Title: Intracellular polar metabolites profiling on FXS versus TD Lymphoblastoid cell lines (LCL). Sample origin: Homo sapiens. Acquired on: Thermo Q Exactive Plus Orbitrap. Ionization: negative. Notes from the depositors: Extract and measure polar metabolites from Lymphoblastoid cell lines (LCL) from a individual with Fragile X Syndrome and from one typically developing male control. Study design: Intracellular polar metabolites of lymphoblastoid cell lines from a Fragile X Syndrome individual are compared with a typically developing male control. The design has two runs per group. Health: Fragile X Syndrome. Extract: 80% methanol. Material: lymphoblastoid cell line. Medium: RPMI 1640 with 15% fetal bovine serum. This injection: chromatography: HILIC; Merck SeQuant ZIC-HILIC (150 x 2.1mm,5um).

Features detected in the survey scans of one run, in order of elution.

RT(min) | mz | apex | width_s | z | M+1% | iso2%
9.29 | 174.066 | 5.2e4 | 9 | - | - | -
9.29 | 193.123 | 4.3e4 | 15 | - | - | -
9.29 | 193.072 | 4.1e4 | 6 | - | - | -
9.32 | 191.019 | 2.6e5 | 17 | - | - | -
9.32 | 102.026 | 1.2e5 | 12 | - | - | -
9.32 | 126.055 | 4.4e4 | 36 | - | - | -
9.32 | 146.024 | 4.3e4 | 30 | - | - | -
9.32 | 139.006 | 4.2e4 | 7 | - | - | -
9.32 | 347.040 | 1.8e5 | 11 | - | - | -
9.34 | 239.034 | 1.3e5 | 7 | - | - | -
9.34 | 261.029 | 1.1e5 | 9 | - | - | -
9.34 | 97.028 | 6.6e4 | 46 | - | - | -
9.34 | 133.991 | 5.5e4 | 9 | - | - | -
9.35 | 326.989 | 2.6e5 | 8 | 1 | 7 | -
9.35 | 259.013 | 6.2e4 | 8 | - | - | -
9.35 | 336.887 | 5.8e4 | 9 | - | - | -
9.35 | 532.827 | 5.3e4 | 7 | - | - | -
9.35 | 434.851 | 5.1e4 | 7 | - | - | -
9.37 | 325.184 | 2.6e5 | 74 | - | - | -
9.37 | 80.964 | 2.4e5 | 46 | - | - | -
9.37 | 130.997 | 1.8e5 | 9 | - | - | -
9.37 | 144.110 | 6.4e4 | 43 | - | - | -
9.37 | 105.935 | 4.9e4 | 40 | - | - | -
9.39 | 115.039 | 3.1e5 | 33 | - | - | -
9.39 | 191.057 | 9.0e4 | 6 | - | - | -
9.39 | 115.014 | 8.6e4 | 4 | - | - | -
9.39 | 111.044 | 8.6e4 | 49 | - | - | -
9.39 | 201.077 | 8.4e4 | 6 | - | - | -
9.39 | 127.014 | 7.4e4 | 16 | - | - | -
9.39 | 212.094 | 7.3e4 | 15 | - | - | -
9.39 | 178.061 | 7.1e4 | 6 | - | - | -
9.39 | 97.003 | 6.3e4 | 4 | - | - | -
9.39 | 152.985 | 5.0e4 | 6 | - | - | -
9.39 | 181.086 | 4.2e4 | 35 | - | - | -
9.41 | 110.035 | 2.9e5 | 16 | - | - | -
9.41 | 123.055 | 2.6e5 | 17 | - | - | -
9.41 | 125.034 | 2.4e5 | 19 | - | - | -
9.41 | 81.044 | 2.3e5 | 16 | - | - | -
9.41 | 136.948 | 2.0e5 | 42 | - | - | -
9.41 | 149.046 | 1.8e5 | 6 | - | - | -
9.41 | 123.019 | 1.1e5 | 6 | - | - | -
9.41 | 122.028 | 1.0e5 | 17 | - | - | -
9.41 | 135.055 | 1.0e5 | 7 | - | - | -
9.41 | 188.057 | 9.9e4 | 6 | - | - | -
9.41 | 210.078 | 9.6e4 | 6 | - | - | -
9.41 | 125.899 | 9.4e4 | 9 | - | - | -
9.41 | 174.078 | 8.8e4 | 4 | - | - | -
9.41 | 115.050 | 6.7e4 | 16 | - | - | -
9.41 | 165.077 | 5.6e4 | 10 | - | - | -
9.41 | 227.105 | 5.0e4 | 4 | - | - | -
9.41 | 155.070 | 4.9e4 | 49 | - | - | -
9.42 | 510.846 | 4.9e4 | 25 | 1 | 21 | -
9.44 | 105.044 | 3.9e5 | 12 | - | - | -
9.44 | 96.937 | 3.3e5 | 6 | - | - | -
9.44 | 96.964 | 3.0e5 | 13 | - | - | -
9.44 | 174.946 | 2.5e5 | 14 | - | - | -
9.44 | 195.950 | 2.0e5 | 13 | - | - | -
9.44 | 119.024 | 1.7e5 | 9 | - | - | -
9.44 | 194.934 | 1.4e5 | 6 | - | - | -
9.44 | 237.988 | 1.2e5 | 9 | - | - | -
9.44 | 145.086 | 1.1e5 | 19 | - | - | -
9.44 | 185.154 | 1.0e5 | 52 | - | - | -
9.44 | 110.043 | 9.1e4 | 7 | - | - | -
9.44 | 280.036 | 8.2e4 | 10 | - | - | -
9.44 | 83.012 | 6.6e4 | 43 | - | - | -
9.44 | 230.105 | 6.4e4 | 10 | - | - | -
9.44 | 125.060 | 6.2e4 | 48 | - | - | -
9.44 | 432.856 | 4.2e4 | 19 | - | - | -
9.44 | 293.928 | 4.2e4 | 7 | - | - | -
9.44 | 224.004 | 4.1e4 | 4 | - | - | -
9.44 | 608.838 | 4.0e4 | 7 | - | - | -
9.44 | 330.870 | 4.0e4 | 11 | - | - | -
9.46 | 412.870 | 2.6e5 | 23 | - | - | -
9.46 | 294.928 | 2.2e5 | 10 | - | - | -
9.46 | 136.961 | 1.7e5 | 16 | - | - | -
9.46 | 116.034 | 1.7e5 | 120 | - | - | -
9.46 | 236.902 | 1.4e5 | 7 | - | - | -
9.46 | 316.869 | 1.1e5 | 16 | - | - | -
9.46 | 586.854 | 9.6e4 | 16 | - | - | -
9.46 | 96.506 | 9.2e4 | 20 | - | - | -
9.46 | 439.086 | 9.1e4 | 20 | - | - | -
9.46 | 117.054 | 9.0e4 | 50 | - | - | -
9.46 | 684.831 | 7.8e4 | 4 | - | - | -
9.46 | 152.926 | 7.7e4 | 9 | - | - | -
9.46 | 112.050 | 7.5e4 | 6 | - | - | -
9.46 | 404.054 | 7.0e4 | 16 | - | - | -
9.46 | 173.117 | 5.6e4 | 6 | - | - | -
9.46 | 632.769 | 4.2e4 | 16 | - | - | -
9.46 | 311.223 | 3.9e4 | 4 | - | - | -
9.46 | 272.078 | 3.7e4 | 3 | - | - | -
9.47 | 254.913 | 3.1e5 | 10 | - | - | -
9.49 | 80.962 | 3.5e5 | 14 | - | - | -
9.49 | 147.067 | 3.2e5 | 13 | - | - | -
9.49 | 189.077 | 3.0e5 | 12 | - | - | -
9.49 | 187.062 | 2.5e5 | 16 | - | - | -
9.49 | 134.071 | 2.1e5 | 10 | - | - | -
9.49 | 133.059 | 1.7e5 | 12 | - | - | -
9.49 | 134.942 | 1.7e5 | 14 | - | - | -
9.49 | 138.066 | 1.7e5 | 9 | - | - | -
9.49 | 140.045 | 1.6e5 | 7 | - | - | -
